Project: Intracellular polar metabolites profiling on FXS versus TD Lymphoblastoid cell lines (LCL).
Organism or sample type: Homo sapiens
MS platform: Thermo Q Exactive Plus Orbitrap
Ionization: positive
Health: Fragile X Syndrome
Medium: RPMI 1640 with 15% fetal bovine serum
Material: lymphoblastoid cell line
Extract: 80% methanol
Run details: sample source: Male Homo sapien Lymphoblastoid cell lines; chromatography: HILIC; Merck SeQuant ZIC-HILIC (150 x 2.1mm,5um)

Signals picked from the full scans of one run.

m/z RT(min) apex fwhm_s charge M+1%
86.097 0.10 1.7e7 26 - -
124.039 0.12 1.5e6 10 - -
83.061 0.22 6.9e5 7 - -
131.118 0.22 5.6e5 16 - -
154.990 0.24 1.4e6 6 - -
124.039 0.32 1.5e6 7 - -
83.061 0.34 7.0e5 7 - -
102.092 0.48 4.9e6 12 - -
74.097 0.48 4.2e6 10 - -
90.092 0.48 2.0e6 17 - -
72.081 0.48 5.7e5 17 - -
104.107 0.53 7.5e7 16 - -
86.097 0.53 2.6e7 15 - -
144.982 0.53 1.5e7 7 1 5
120.102 0.53 2.1e6 7 - -
124.039 0.53 1.6e6 16 - -
74.072 0.53 6.3e5 16 - -
146.118 0.53 4.6e5 33 - -
74.097 0.61 5.4e6 19 - -
100.112 0.65 6.8e5 17 - -
168.069 0.68 2.2e6 6 1 6
171.113 0.68 1.5e6 45 - -
139.123 0.68 7.7e5 33 - -
104.111 0.68 5.4e5 20 - -
206.025 0.68 4.9e5 6 - -
86.097 0.75 2.2e7 9 - -
83.061 0.75 8.3e5 25 - -
104.072 0.75 5.1e5 9 - -
130.159 0.77 7.6e6 58 - -
120.102 0.77 2.1e6 17 - -
157.170 0.77 7.9e5 35 1 11
95.061 0.77 4.4e5 42 - -
90.092 0.80 1.9e6 20 - -
131.118 0.80 5.9e5 45 - -
86.097 0.92 2.0e7 12 1 0
104.107 0.94 7.0e7 25 - -
118.086 0.94 5.2e6 41 - -
74.097 0.94 5.1e6 10 - -
118.123 0.94 4.3e6 20 - -
90.092 0.94 2.3e6 7 - -
120.102 0.94 2.1e6 9 - -
83.061 0.94 7.6e5 7 - -
72.081 0.94 7.5e5 10 - -
100.112 0.94 7.0e5 15 - -
86.097 0.99 1.4e7 12 1 0
88.076 0.99 1.8e6 10 - -
168.069 1.02 1.0e6 26 - -
119.061 1.02 5.4e5 44 - -
102.092 1.11 4.1e6 7 - -
83.061 1.11 7.7e5 9 - -
144.982 1.16 8.8e6 16 - -
74.097 1.16 4.8e6 19 - -
120.102 1.16 1.5e6 13 - -
90.092 1.16 1.4e6 14 - -
100.112 1.16 6.6e5 17 - -
83.061 1.28 6.7e5 9 - -
74.097 1.40 4.0e6 6 - -
83.061 1.40 8.6e5 13 - -
237.196 1.40 6.3e5 57 1 18
130.159 1.43 5.0e6 29 - -
88.076 1.43 1.8e6 32 - -
73.077 1.43 5.9e5 10 - -
101.108 1.43 4.5e5 39 - -
104.107 1.45 5.0e7 25 1 6
86.097 1.45 1.8e7 26 - -
118.123 1.45 3.1e6 48 - -
120.102 1.45 2.0e6 30 1 6
90.092 1.45 2.0e6 13 - -
100.112 1.45 7.2e5 15 - -
97.076 1.45 5.3e5 52 1 8
95.061 1.45 4.4e5 41 - -
124.039 1.48 1.5e6 16 - -
86.097 1.62 1.9e7 22 1 0
130.159 1.62 4.7e6 45 - -
90.092 1.62 1.8e6 28 - -
100.112 1.62 7.1e5 87 - -
124.039 1.67 1.3e6 7 - -
88.076 1.69 1.9e6 78 - -
74.097 1.74 4.3e6 16 - -
72.081 1.77 5.2e5 7 - -
532.355 1.84 7.7e5 10 1 34
627.534 1.86 8.4e5 9 1 38
504.323 1.86 7.7e5 10 1 32
904.590 1.86 6.9e5 9 1 52
790.562 1.86 4.9e5 9 1 43
663.453 1.89 2.7e6 10 1 46
680.480 1.89 1.9e6 10 1 41
708.511 1.89 9.5e5 9 1 50
520.508 1.89 5.8e5 9 1 41
801.552 1.89 4.8e5 7 1 54
538.519 1.91 1.2e6 9 1 34
768.553 1.91 9.7e5 17 1 54
792.553 1.91 5.8e5 11 1 49
748.526 1.91 4.3e5 11 1 57
750.543 1.91 4.2e5 14 1 62
391.284 1.94 1.2e6 10 1 29
832.584 1.94 5.8e5 13 1 53
338.341 1.94 5.5e5 11 - -
149.023 1.94 4.4e5 14 - -
808.584 1.96 2.1e6 14 1 48
